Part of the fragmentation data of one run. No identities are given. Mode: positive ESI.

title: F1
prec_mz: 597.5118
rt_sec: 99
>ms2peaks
152.9471(7)
154.9836(12)
170.9547(11)
172.9986(8)
175.9914(7)
212.9165(5)
232.9212(5)
247.9377(6)
342.9143(4)
359.0278(7)
377.4369(5)
396.9070(6)
507.5211(8)
519.1546(8)
519.2796(4)
519.4950(34)
519.5443(6)
519.9630(7)
520.0027(10)
528.4989(100)
529.5054(13)
537.4683(9)
537.5137(11)
545.4822(10)
545.9499(8)
561.2562(6)
565.9659(14)
566.9537(7)

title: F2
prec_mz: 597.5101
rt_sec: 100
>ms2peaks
154.9874(11)
170.9601(19)
213.0208(18)
248.9138(21)
321.9298(27)
342.9225(15)
395.4839(13)
401.0677(9)
433.9169(9)
451.4978(33)
472.4846(13)
489.4897(12)
498.5043(11)
507.5164(9)
519.4940(51)
519.5625(10)
520.0226(9)
520.1025(9)
520.5058(18)
528.4995(100)
529.0051(19)
529.4924(14)
537.5005(17)
544.9628(8)
545.9682(16)
546.0308(9)
546.4822(11)
565.9781(17)

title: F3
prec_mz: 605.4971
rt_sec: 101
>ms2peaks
95.0084(7)
137.9246(7)
144.9887(4)
152.9480(49)
154.9393(4)
155.9346(16)
168.9616(6)
170.9583(100)
171.9591(7)
172.9573(5)
185.9504(6)
188.9699(17)
248.9223(5)
319.9285(9)
339.9393(5)
341.9301(5)
413.9371(4)
433.9495(5)
453.9473(4)
489.4700(6)
536.9819(5)
545.4904(63)
545.9894(16)
546.4927(8)
547.5114(4)
565.9720(11)
566.4885(5)
575.4926(15)

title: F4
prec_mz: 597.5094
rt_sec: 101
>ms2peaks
136.9747(6)
137.9849(6)
150.9318(5)
154.9857(14)
170.9573(6)
172.9980(7)
174.1608(6)
247.9380(7)
254.9671(6)
442.4868(8)
451.5496(8)
453.6572(6)
453.9388(6)
498.5004(17)
499.4886(6)
507.4768(5)
507.5040(6)
519.4905(25)
519.9944(10)
528.5024(100)
529.0000(38)
529.4943(15)
537.4998(22)
538.0074(5)
545.9524(12)
565.9526(10)
566.9906(9)
572.0055(6)

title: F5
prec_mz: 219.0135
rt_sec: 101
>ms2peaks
78.9969(5)
89.9977(5)
97.0065(6)
99.0047(14)
116.0027(4)
122.9872(7)
125.9727(8)
132.0863(4)
133.9124(3)
140.0078(3)
140.9972(23)
141.0528(2)
141.9865(3)
142.9759(2)
143.9344(5)
143.9837(30)
144.9722(2)
144.9905(2)
152.9661(2)
158.9134(4)
158.9571(13)
159.0070(100)
166.9408(3)
168.9510(3)
180.0155(3)
219.0132(11)

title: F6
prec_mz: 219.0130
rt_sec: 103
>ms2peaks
78.9963(2)
97.0089(7)
99.0021(2)
105.9226(3)
108.0073(3)
113.0378(3)
118.9231(3)
122.9863(5)
125.9720(7)
126.9695(2)
129.0056(3)
134.9526(2)
140.9975(11)
143.9832(32)
157.0141(2)
158.9313(2)
158.9556(5)
159.0076(100)
161.0203(3)
168.9501(6)
219.0108(11)

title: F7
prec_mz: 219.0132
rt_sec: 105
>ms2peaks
78.0437(4)
97.0071(9)
105.0461(6)
105.0662(3)
117.9621(4)
119.0145(4)
122.9849(6)
125.9704(5)
131.9760(7)
134.9555(3)
140.9939(14)
142.9799(4)
143.9285(3)
143.9838(41)
144.9272(4)
144.9774(4)
147.0139(4)
152.9713(4)
153.9246(7)
157.0118(4)
158.9512(13)
159.0076(100)
159.1482(2)
161.0054(8)
165.0472(3)
176.9844(6)
194.9462(4)
201.0012(17)

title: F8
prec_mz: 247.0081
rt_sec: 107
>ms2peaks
90.9037(34)
97.0073(10)
98.9619(5)
122.0674(4)
124.8835(4)
125.0000(24)
125.9737(6)
127.0029(4)
140.9970(18)
143.0116(51)
143.9847(58)
144.9320(3)
153.8941(24)
157.0102(4)
159.0070(100)
160.9830(4)
161.9926(7)
168.9180(28)
168.9916(48)
171.9039(43)
172.9075(8)
173.9016(5)
186.9293(59)
187.0018(90)
189.9160(21)
191.9217(5)
204.9157(4)
204.9370(5)

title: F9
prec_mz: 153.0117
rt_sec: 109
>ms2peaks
74.9329(5)
78.9983(39)
79.0201(10)
88.9120(5)
88.9901(11)
90.9792(16)
92.9785(6)
96.9863(5)
97.0076(100)
100.0041(7)
101.0128(43)
104.0155(7)
104.9938(17)
108.9912(18)
109.0143(18)
110.0183(25)
115.0206(10)
118.0163(6)
122.9724(29)
123.0090(18)
124.0114(5)
125.9596(5)
131.0184(5)
132.0138(7)
139.0000(12)
140.9788(47)
141.0161(41)
141.9888(25)

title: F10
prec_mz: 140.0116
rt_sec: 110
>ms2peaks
78.9527(6)
78.9959(17)
79.0136(7)
80.9940(17)
88.9896(6)
89.9528(5)
93.9765(13)
97.0056(100)
98.9302(7)
99.0040(47)
101.9950(6)
104.9555(5)
107.9466(8)
108.9907(5)
109.9778(6)
111.0022(7)
115.0196(16)
118.0169(6)
119.0217(4)
122.9351(10)
122.9707(14)
122.9863(12)
124.9652(44)
124.9902(7)
125.0325(5)
127.0023(11)
127.9470(6)
127.9910(5)

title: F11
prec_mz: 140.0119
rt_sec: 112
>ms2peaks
77.0158(11)
78.9587(6)
78.9949(39)
79.0214(7)
80.9923(18)
82.9820(4)
87.9994(8)
95.9984(7)
97.0075(100)
99.0052(77)
104.9609(5)
106.0064(6)
110.0109(24)
110.9889(16)
115.0043(10)
117.0170(4)
118.9869(3)
119.0035(7)
122.0172(11)
122.9495(8)
122.9716(5)
122.9884(7)
124.9663(21)
133.0027(8)

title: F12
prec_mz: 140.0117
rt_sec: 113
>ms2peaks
78.9953(39)
79.0165(12)
80.9917(17)
81.0157(7)
87.9903(7)
88.9918(7)
90.9863(3)
96.0455(7)
97.0070(100)
98.9035(13)
99.0026(86)
100.9925(9)
101.9650(6)
104.9629(12)
108.9706(11)
108.9897(3)
109.0083(5)
117.0124(8)
121.9553(6)
122.9526(12)
122.9745(8)
124.9631(19)
125.9512(7)
129.9682(10)

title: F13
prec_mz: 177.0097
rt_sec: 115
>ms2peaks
77.9894(11)
78.9942(4)
79.0220(3)
86.0029(35)
86.9988(15)
87.9954(5)
88.9899(3)
91.0518(6)
95.0095(100)
96.0080(35)
97.0027(7)
104.0147(49)
105.0133(13)
107.0011(3)
107.9972(3)
108.9932(5)
109.0119(2)
109.9873(2)
116.0064(23)
117.0043(13)
118.0015(13)
125.0110(19)
126.0087(11)
146.0077(5)
147.0067(7)
147.9990(2)
156.9784(3)
174.9883(5)

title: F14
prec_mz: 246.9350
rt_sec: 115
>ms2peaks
90.9017(24)
91.0552(4)
99.0011(5)
108.9145(8)
125.0000(15)
125.9765(7)
126.9244(6)
127.9838(7)
140.9983(21)
142.9835(6)
143.0128(54)
143.9843(38)
144.0701(4)
145.0041(5)
153.8951(49)
157.0094(6)
158.9663(7)
159.0076(100)
160.0163(9)
168.9162(27)
168.9927(26)
171.9058(48)
172.0637(4)
186.8978(6)
186.9296(67)
187.0032(63)
189.9157(16)
204.9393(5)

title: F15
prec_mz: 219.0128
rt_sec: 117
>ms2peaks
79.0190(4)
80.9908(3)
97.0092(12)
108.9972(3)
119.9609(3)
121.0892(2)
121.9918(4)
122.0573(3)
122.9864(7)
123.9811(4)
125.9718(2)
132.0658(2)
140.9697(3)
140.9979(25)
141.9892(3)
143.9285(8)
143.9859(39)
144.9712(9)
149.0624(2)
158.9174(2)
158.9538(10)
159.0071(100)
163.9942(3)
168.9466(7)
176.9747(4)
196.9607(3)
201.9957(3)
219.0129(13)

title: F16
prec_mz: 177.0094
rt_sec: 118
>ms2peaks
76.9981(5)
77.9881(6)
78.9908(3)
79.0196(3)
86.0028(33)
86.9934(17)
87.9992(8)
91.0557(5)
95.0091(100)
96.0042(38)
97.0041(7)
98.9935(2)
104.0148(41)
105.0117(19)
106.0102(2)
107.0027(7)
108.0012(4)
108.9936(5)
116.0052(25)
117.0040(20)
118.0009(10)
125.0123(5)
126.0096(15)
127.0079(3)
146.0076(7)
147.0021(5)

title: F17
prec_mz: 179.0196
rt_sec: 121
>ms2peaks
71.9213(4)
88.9948(3)
89.9914(3)
92.0592(9)
97.0068(11)
99.0041(5)
101.0030(52)
105.0111(7)
106.0104(4)
106.9907(3)
108.0109(8)
110.0076(14)
119.0154(3)
119.9591(3)
119.9947(4)
124.9613(7)
125.9757(5)
133.0022(4)
140.0129(58)
140.9891(5)
142.9757(49)
143.0102(5)
143.9849(7)
144.0203(4)
152.9734(4)
157.0166(4)
159.0072(100)
161.0046(4)

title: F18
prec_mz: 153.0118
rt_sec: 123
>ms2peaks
78.9755(10)
78.9985(32)
90.9500(9)
90.9799(5)
97.0094(100)
101.0184(18)
102.0156(10)
104.9587(11)
104.9944(24)
105.9559(10)
106.9754(6)
108.9865(29)
109.0128(12)
110.0191(18)
111.0246(10)
117.9134(8)
122.9689(6)
123.0093(39)
129.0457(4)
139.0018(5)
140.9800(27)
141.0141(21)
142.9720(5)
142.9925(6)
151.0582(9)

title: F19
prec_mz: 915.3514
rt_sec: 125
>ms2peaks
137.0601(53)
138.0637(5)
159.0426(26)
160.0454(2)
171.0637(21)
185.0427(6)
333.1151(4)
339.1095(3)
469.1705(100)
470.1735(21)
471.1747(2)

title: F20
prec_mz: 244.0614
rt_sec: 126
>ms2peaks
77.0399(5)
79.0185(4)
88.9490(4)
97.0073(4)
106.9196(5)
108.0876(8)
123.0066(4)
123.9749(4)
132.0850(2)
132.9286(2)
135.0535(4)
138.9979(4)
141.0176(12)
156.9979(12)
159.0124(3)
161.9921(4)
166.9944(22)
168.9769(3)
169.9796(3)
170.0224(16)
180.0193(5)
185.0069(19)
187.9196(3)
205.0430(7)
226.0513(8)
244.0584(100)

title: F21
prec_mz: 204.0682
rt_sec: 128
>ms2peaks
89.0371(9)
90.0454(44)
91.0470(8)
92.0303(5)
105.0672(5)
106.0605(6)
117.0585(100)
117.0918(8)
119.0367(13)
129.0438(4)
131.0710(4)
132.0460(10)
133.0590(4)
134.0613(11)
137.0510(8)
140.0477(5)
143.0690(6)
143.9827(8)
144.0448(34)
145.0539(99)
147.0321(3)
160.0324(6)
160.0764(15)
161.1011(4)
162.0577(52)
171.0052(4)
172.0371(4)
180.9855(4)

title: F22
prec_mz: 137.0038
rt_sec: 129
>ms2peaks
72.9864(3)
75.0124(4)
77.0040(8)
77.9869(39)
78.9687(3)
79.0216(2)
85.9810(3)
86.0029(34)
86.9925(77)
88.0012(4)
88.9862(2)
92.0855(2)
95.0084(100)
95.9989(74)
97.0015(5)
102.0017(4)
102.9514(4)
104.0145(64)
107.0036(3)
107.0499(3)
116.0074(15)
125.0108(4)

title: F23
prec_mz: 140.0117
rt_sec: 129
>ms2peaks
78.9954(49)
79.0231(7)
81.0152(14)
90.9903(11)
92.9856(8)
97.0076(100)
99.0022(61)
101.9943(40)
108.9910(11)
116.9693(8)
117.0139(17)
118.0158(13)
120.9783(5)
122.9675(15)
122.9897(10)
124.9665(23)
125.9550(6)

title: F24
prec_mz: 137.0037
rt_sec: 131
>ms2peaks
77.9877(29)
79.0216(3)
86.0032(28)
86.9910(55)
87.0950(4)
88.0028(3)
93.0483(4)
94.0405(5)
95.0098(100)
95.9987(58)
97.0041(19)
104.0129(39)
104.9301(3)
105.0015(2)
105.9374(3)
108.0085(2)
113.0157(3)
116.0060(20)
125.0078(5)

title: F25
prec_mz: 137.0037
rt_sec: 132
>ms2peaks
73.9776(5)
76.9942(3)
77.9868(29)
78.9883(3)
86.0029(48)
86.9924(84)
87.8995(2)
87.9270(4)
87.9969(5)
94.0368(4)
94.9711(2)
95.0095(100)
95.9984(58)
96.0873(2)
97.0054(12)
98.9630(2)
99.0023(5)
99.9967(2)
100.8641(3)
103.9448(2)
104.0135(38)
109.9387(2)
110.1259(2)
116.0015(6)
118.0020(2)
122.0375(2)
125.0125(7)

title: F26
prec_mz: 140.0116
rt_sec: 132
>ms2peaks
78.9965(47)
80.9911(18)
87.9954(15)
88.9970(11)
91.9703(14)
97.0058(81)
98.0003(19)
99.0032(100)
101.0072(13)
101.9953(11)
102.9665(18)
105.0079(13)
106.9549(15)
108.9759(30)
110.0117(25)
110.9843(10)
115.0178(14)
116.9748(9)
117.0091(14)
118.9942(12)
122.0199(34)
124.9633(34)
125.9732(23)
126.9566(10)
127.9637(9)

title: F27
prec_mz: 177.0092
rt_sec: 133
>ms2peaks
69.9843(2)
76.9974(6)
77.9880(4)
77.9947(4)
86.0028(32)
86.9909(6)
87.9972(6)
91.0586(3)
95.0091(100)
96.0056(23)
97.0050(5)
104.0151(56)
105.0124(16)
108.9942(6)
110.9879(2)
116.0055(16)
117.0046(12)
118.0016(8)
118.9928(2)
125.0110(5)
126.0094(11)
147.0057(4)

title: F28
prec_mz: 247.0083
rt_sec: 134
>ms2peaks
90.9035(18)
97.0065(3)
108.9145(12)
118.9157(4)
125.0011(16)
125.9715(5)
126.9210(5)
127.9878(4)
136.8365(3)
140.9967(24)
142.0028(4)
143.0134(35)
143.9847(30)
153.8934(31)
157.0114(3)
159.0081(100)
160.0074(4)
161.9975(4)
168.9183(32)
168.9921(25)
171.9031(54)
171.9780(6)
172.9007(4)
173.9046(3)
186.9276(74)
187.0016(54)
189.9159(9)
204.9350(7)

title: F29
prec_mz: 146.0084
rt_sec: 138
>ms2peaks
77.9859(15)
78.0121(7)
79.0416(6)
86.0047(32)
87.9033(7)
88.9479(6)
88.9682(6)
90.9471(8)
91.0568(9)
92.0501(5)
95.0089(100)
95.9989(68)
97.9958(9)
99.0070(7)
100.9430(11)
104.0136(41)
106.9688(8)
108.9190(25)
108.9573(13)
109.9874(13)
116.9103(18)
117.9172(7)
125.0114(10)
126.9668(9)
134.9195(21)
135.9178(7)
136.9347(12)
137.9394(5)

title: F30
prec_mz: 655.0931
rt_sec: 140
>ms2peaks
98.9756(4)
143.0018(4)
146.9972(5)
201.0079(5)
219.0186(13)
233.0137(5)
237.0293(20)
251.0227(10)
255.0421(4)
269.0334(8)
277.0045(13)
295.0141(20)
305.0320(4)
313.0252(18)
319.0147(4)
337.0337(5)
361.0273(6)
377.0561(5)
403.0370(9)
404.0431(5)
421.0457(56)
422.0495(6)
439.0553(100)
440.0612(15)
457.0693(16)
458.0694(4)
499.0610(48)
500.0674(8)

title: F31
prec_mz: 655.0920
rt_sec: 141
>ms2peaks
98.9754(10)
146.9967(11)
161.0137(11)
179.0221(6)
201.0087(7)
219.0195(14)
237.0306(38)
249.0079(7)
251.0226(6)
255.0406(6)
269.0341(11)
277.0036(13)
293.0329(8)
295.0123(34)
311.0036(6)
313.0227(22)
317.0344(6)
337.0204(7)
355.0169(6)
395.0643(7)
403.0335(13)
421.0467(71)
422.0509(8)
439.0582(100)
440.0602(17)
457.0705(16)
499.0614(72)
500.0635(16)

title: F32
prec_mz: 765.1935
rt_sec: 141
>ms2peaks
85.0281(4)
98.0700(3)
127.0371(2)
130.0594(3)
145.0526(7)
147.0463(4)
149.0562(3)
175.0397(20)
177.0346(3)
177.0565(17)
180.1376(3)
203.0344(70)
204.0369(6)
213.0817(2)
221.0449(100)
222.0515(4)
227.0346(4)
255.0636(3)
261.1212(3)
273.0886(4)
325.1123(2)
329.0565(2)
403.0480(2)
412.1624(2)
462.2136(2)
523.1149(2)
540.6625(3)
687.1559(3)

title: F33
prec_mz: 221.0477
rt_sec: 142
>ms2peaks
79.0523(8)
90.0462(5)
91.0539(6)
101.0377(4)
118.0407(9)
120.9994(5)
127.9715(4)
129.0412(10)
142.0771(4)
144.9730(4)
145.9193(8)
145.9796(50)
146.0070(5)
147.0455(29)
155.0600(3)
155.9792(4)
159.0057(5)
159.1257(5)
160.9536(7)
161.0040(100)
163.9916(19)
167.0245(3)
175.0405(15)
177.0547(4)
179.0115(9)
203.0358(26)
205.9833(13)
207.9812(4)

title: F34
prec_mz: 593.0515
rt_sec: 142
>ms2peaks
133.0997(15)
150.9525(22)
158.9763(14)
168.9636(45)
248.9871(18)
264.9844(21)
274.9655(15)
282.9970(13)
290.9528(12)
291.9655(15)
292.9788(37)
294.9905(55)
295.9919(15)
298.9576(12)
306.9737(20)
308.9663(13)
310.9829(19)
321.0169(17)
324.9756(31)
351.9696(26)
352.9819(100)
365.0309(17)
371.9084(13)
437.0147(64)
438.0033(15)
473.0437(22)
515.0310(25)
518.6785(15)

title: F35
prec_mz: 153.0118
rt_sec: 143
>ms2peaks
72.9359(5)
72.9968(7)
74.9320(12)
78.9960(39)
79.0199(13)
87.0144(5)
88.9930(15)
90.9482(15)
97.0081(100)
101.0138(33)
101.1379(5)
102.9572(7)
104.9939(7)
106.0031(7)
106.9910(4)
107.9100(4)
108.9897(22)
109.0124(5)
110.0198(11)
115.0176(9)
118.0172(20)
123.0054(12)
126.9849(4)
133.0128(4)
139.0014(13)
140.9784(51)
141.0211(38)
141.9909(13)

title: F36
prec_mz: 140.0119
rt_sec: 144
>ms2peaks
78.9947(53)
80.0272(18)
80.9939(14)
88.9888(9)
90.9780(11)
92.9461(15)
93.9772(14)
94.9743(7)
97.0079(66)
99.0034(100)
100.9953(15)
107.9611(12)
109.9778(22)
110.0094(12)
110.1071(6)
116.9894(7)
117.0148(36)
118.8604(17)
118.9863(7)
122.9759(9)
124.9666(48)
125.0031(24)
125.9731(9)
127.9906(15)
129.9705(8)
136.9305(10)

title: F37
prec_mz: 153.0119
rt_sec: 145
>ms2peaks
74.9337(13)
76.9640(14)
78.9977(37)
79.0204(31)
88.9929(17)
90.9459(8)
90.9786(7)
97.0079(100)
101.0128(21)
102.9137(7)
104.9611(15)
104.9966(40)
106.9748(7)
108.9891(15)
109.0113(23)
110.0209(51)
111.0176(10)
118.0172(40)
120.9890(8)
122.9705(22)
123.0096(22)
139.0052(10)
140.9553(11)
140.9821(90)
141.0173(56)
141.9881(14)
142.9970(10)
150.9646(7)

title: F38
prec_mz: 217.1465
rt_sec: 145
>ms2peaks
71.0493(12)
79.0538(35)
81.0687(100)
83.0467(10)
88.9927(8)
91.0538(32)
93.0694(18)
95.0072(23)
95.0864(12)
96.0050(12)
97.1012(18)
105.0442(16)
106.0130(27)
107.0863(58)
111.9834(8)
117.0172(8)
121.0625(13)
123.9781(14)
125.0577(19)
125.0968(22)
125.9751(8)
127.0113(10)
135.1163(15)
139.0014(23)
139.1139(14)
143.9835(12)
157.0116(25)
198.9692(8)

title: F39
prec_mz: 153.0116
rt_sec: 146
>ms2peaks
70.9410(5)
74.9364(3)
78.9959(25)
88.9656(5)
88.9942(4)
89.9001(6)
90.9801(21)
97.0083(100)
101.0132(16)
104.9632(9)
104.9929(26)
106.9944(9)
107.9439(3)
108.9873(14)
109.0198(7)
110.0200(33)
115.0200(4)
118.0160(4)
120.9888(4)
122.9698(5)
123.0103(14)
126.9659(4)
127.0000(4)
140.9801(15)
141.0179(42)
141.1155(3)
141.9863(18)
150.9670(7)

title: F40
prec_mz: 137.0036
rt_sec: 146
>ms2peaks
69.9873(3)
74.0116(6)
74.9703(2)
76.9978(3)
77.9653(5)
77.9879(20)
78.9884(4)
86.0024(24)
86.9930(83)
87.0630(3)
87.9974(14)
89.1254(3)
92.9680(2)
95.0091(100)
95.9989(98)
97.0055(6)
100.9908(3)
102.9533(5)
103.9926(6)
104.0141(61)
104.9908(2)
108.0103(2)
116.0063(10)
116.9919(2)
119.9183(4)
120.0018(5)
134.9859(2)

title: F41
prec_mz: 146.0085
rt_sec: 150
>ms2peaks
72.9371(13)
74.0132(9)
77.9843(18)
85.9957(8)
86.9927(33)
87.9853(10)
87.9993(14)
88.9682(35)
90.9321(8)
90.9495(34)
95.0080(100)
95.9985(20)
96.9994(19)
100.9267(8)
104.0115(55)
106.9687(11)
108.9492(16)
116.0052(8)
116.9093(26)
116.9485(10)
118.9061(10)
119.9286(11)
124.9361(9)
134.8794(9)
134.9212(19)
135.9174(7)
136.9346(8)
137.8922(8)

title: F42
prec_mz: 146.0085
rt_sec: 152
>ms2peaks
70.9543(17)
71.9094(7)
71.9286(21)
72.9354(27)
86.9954(16)
88.9687(8)
89.9012(13)
89.9411(10)
90.9478(40)
91.0136(9)
95.0100(100)
95.9973(26)
99.9659(6)
100.9471(5)
106.9760(7)
108.9208(10)
108.9588(18)
116.0074(19)
116.9114(29)
120.9419(7)
122.9334(6)
124.9884(20)
134.9147(15)
135.9186(10)
136.9376(13)
137.9261(19)
142.9504(10)

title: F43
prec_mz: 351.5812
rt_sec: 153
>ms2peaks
103.0538(26)
104.0581(5)
106.0636(5)
131.0178(12)
131.0498(100)
132.0511(8)
147.0111(6)
149.0241(6)
159.0070(10)
164.0576(5)
181.0337(5)
185.0257(7)
199.0418(8)
200.0449(5)
203.0348(5)
217.0526(12)
225.0557(10)
226.0497(5)
230.0585(4)
239.0716(6)
247.0824(4)
260.0564(9)
277.0513(10)
285.0583(6)
286.1019(5)
291.0669(8)
322.0744(26)
323.0789(6)

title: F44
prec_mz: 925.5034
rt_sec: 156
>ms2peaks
71.0479(24)
85.0277(100)
87.0428(27)
97.0271(27)
99.0448(21)
111.0448(29)
115.0390(38)
127.0391(26)
129.0560(71)
133.0501(56)
137.1345(17)
145.0492(47)
147.0653(49)
163.0611(19)
171.0671(16)
239.0945(17)
273.0987(17)
275.1097(22)
293.1230(49)
294.1275(12)
309.1181(30)
317.1997(15)
373.1476(17)
466.2560(14)
468.2165(14)
468.7184(19)
475.2283(14)
556.1918(12)

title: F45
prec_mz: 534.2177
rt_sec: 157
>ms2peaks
84.0433(9)
102.0109(100)
104.0080(20)
106.0655(91)
107.0482(25)
131.0501(97)
172.1084(10)
185.0514(7)
187.0623(18)
188.1093(16)
193.0982(11)
213.0443(11)
215.0572(62)
216.1034(9)
235.1084(14)
283.1024(8)
301.1078(38)
302.0909(48)
319.1169(8)
345.1060(9)
377.2203(7)
421.1628(11)
431.1473(18)
449.1593(39)
451.1613(8)
506.2179(40)
507.2231(8)
534.2184(20)

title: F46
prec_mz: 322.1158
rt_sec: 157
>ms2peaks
81.0698(40)
93.0712(19)
95.0860(21)
98.9768(71)
116.9873(17)
134.9975(33)
145.1048(15)
165.9726(15)
167.0793(17)
170.9980(34)
179.0076(21)
182.9944(28)
183.1219(15)
184.9398(15)
195.0149(26)
195.0630(17)
201.0094(43)
202.9898(16)
207.0178(15)
219.0215(28)
237.0127(16)
244.0003(15)
244.0983(100)
249.0262(14)
253.1061(67)
267.0375(65)
291.0412(44)
309.0515(24)

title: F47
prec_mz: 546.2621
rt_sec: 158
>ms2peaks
74.0596(21)
94.0294(58)
99.0832(19)
106.0654(18)
107.0519(12)
116.0704(90)
116.9906(11)
131.0503(92)
139.1189(12)
154.9876(15)
167.0815(20)
172.9963(16)
177.0665(51)
183.0130(16)
193.1000(100)
206.1178(22)
210.0894(13)
235.1077(80)
248.1273(18)
263.1140(11)
263.9774(12)
265.1582(27)
316.1413(14)
330.1729(12)
352.1868(48)
373.1544(16)
408.0823(11)
411.1909(13)

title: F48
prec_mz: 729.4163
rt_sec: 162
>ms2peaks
173.0492(10)
229.0762(4)
243.1288(3)
269.1066(4)
287.1176(34)
288.1185(5)
303.1144(2)
305.1277(41)
306.1281(6)
481.2459(3)
499.2615(100)
500.2648(22)

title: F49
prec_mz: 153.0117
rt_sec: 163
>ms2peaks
72.9185(14)
74.9288(19)
78.9955(50)
79.0165(33)
90.9813(26)
91.0571(17)
94.9769(14)
95.0490(10)
97.0076(100)
101.0147(16)
104.9935(16)
106.9210(12)
106.9746(25)
107.9724(10)
108.9899(22)
109.0122(36)
118.0149(10)
122.9675(12)
123.0052(35)
123.1144(15)
125.9584(13)
139.0026(15)
140.9470(13)
140.9784(49)
141.0152(51)
141.9913(10)
142.9926(10)
143.9689(18)

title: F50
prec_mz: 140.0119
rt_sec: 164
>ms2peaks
79.0002(23)
80.9921(8)
88.9933(25)
90.9866(7)
92.9747(11)
97.0071(54)
99.0035(100)
106.0151(14)
110.0094(22)
117.0136(6)
118.9978(13)
120.0224(6)
124.9632(32)
124.9826(18)
125.9561(18)
127.0082(16)
127.9764(12)
128.9787(11)

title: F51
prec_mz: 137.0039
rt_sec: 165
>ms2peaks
71.0044(3)
76.9993(4)
77.9871(23)
78.9753(2)
85.9677(3)
86.0032(21)
86.9931(83)
87.9283(3)
87.9965(5)
91.9873(3)
95.0090(100)
95.0962(4)
95.9995(74)
97.0049(7)
99.0044(3)
102.0003(4)
102.9527(4)
104.0148(47)
106.9999(3)
107.9864(2)
108.0094(2)
116.0065(10)
116.9936(6)
118.9474(3)
118.9837(3)
118.9974(3)
125.0116(11)

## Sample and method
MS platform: Maxis II HD Bruker q-TOF
Run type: standard
Dataset: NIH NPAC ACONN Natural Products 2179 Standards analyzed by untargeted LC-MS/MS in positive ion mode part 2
